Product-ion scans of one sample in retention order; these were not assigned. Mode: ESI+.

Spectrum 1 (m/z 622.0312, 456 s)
- DOMINANT (>50%): 622.0306
- MINOR (4-15%): 540.0107, 413.9799, 573.3651, 289.9474, 290.1626, 449.9194, 386.9847, 244.9260, 168.0017, 578.0939, 619.3712, 247.9413, 123.0442

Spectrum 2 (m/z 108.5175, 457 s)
- DOMINANT (>50%): 87.0044, 105.0114, 95.0106

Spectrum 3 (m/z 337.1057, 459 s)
- DOMINANT (>50%): 337.1062
- MAJOR (15-50%): 335.2180, 109.1055
- MINOR (4-15%): 331.2151, 281.9655, 282.9750, 331.1815, 260.9171, 296.1253, 240.9886, 330.9060, 257.0333, 290.0960, 167.0240

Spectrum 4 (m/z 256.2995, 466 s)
- DOMINANT (>50%): 256.3021
- MAJOR (15-50%): 180.9825
- MINOR (4-15%): 219.0264, 216.0286, 85.1001, 163.0091, 109.1002, 178.0912, 159.1301, 235.0003, 198.9891, 213.0068, 241.0070, 223.0577

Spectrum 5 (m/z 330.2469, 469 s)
- DOMINANT (>50%): 330.2485
- MINOR (4-15%): 226.2538, 241.2021, 227.2741, 81.0681, 87.0283, 97.0973, 138.9449, 313.2039, 149.0521, 179.8867, 284.2452, 267.2159, 227.0078

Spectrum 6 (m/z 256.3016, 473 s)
- DOMINANT (>50%): 256.3035
- MINOR (4-15%): 167.1775, 223.0382, 125.0951, 218.9985, 231.0134, 98.9776, 139.1442, 198.8446, 236.9914, 240.0469

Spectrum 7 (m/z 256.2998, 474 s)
- DOMINANT (>50%): 237.9504, 239.1437, 215.0031, 84.9465, 151.1523, 232.9740, 228.8937, 105.0698, 184.9907, 245.1002, 80.9509, 215.1391, 223.0412
- MAJOR (15-50%): 250.9367

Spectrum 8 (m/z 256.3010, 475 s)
- DOMINANT (>50%): 256.2973
- MINOR (4-15%): 223.0454, 104.9432, 174.9847, 186.0577, 80.9457, 127.0729, 135.0007, 113.0289, 141.9805, 152.9833, 184.9662

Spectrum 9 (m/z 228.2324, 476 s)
- DOMINANT (>50%): 228.2312
- MINOR (4-15%): 161.9742, 183.9785, 148.0621, 174.0432, 131.0410, 144.9172, 143.9614, 172.9588

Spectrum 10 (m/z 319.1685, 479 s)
- DOMINANT (>50%): 319.1716
- MAJOR (15-50%): 264.1110, 172.9601, 302.9538
- MINOR (4-15%): 317.1229, 196.9491, 272.1025, 247.8356, 299.2125, 199.9908, 224.2502, 256.0040, 261.0601, 286.9937

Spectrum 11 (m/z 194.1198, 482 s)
- DOMINANT (>50%): 194.1196
- MAJOR (15-50%): 135.0432
- MINOR (4-15%): 150.9427, 92.9013, 151.9433, 128.9857, 123.0921, 130.9984, 136.0375

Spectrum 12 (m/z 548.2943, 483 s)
- DOMINANT (>50%): 548.2994
- MAJOR (15-50%): 461.2622, 341.3038, 88.0387, 106.0507
- MINOR (4-15%): 207.9983, 487.2856, 546.3585, 443.2524, 545.2966, 462.2726, 228.9800, 154.9429, 477.2314

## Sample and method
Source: Mus musculus
Acquired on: maXis
Preparation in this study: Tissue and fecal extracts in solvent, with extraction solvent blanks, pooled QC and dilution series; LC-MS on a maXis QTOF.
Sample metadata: material: fetal intestine
Study: CalTech murine model autism study
Accession: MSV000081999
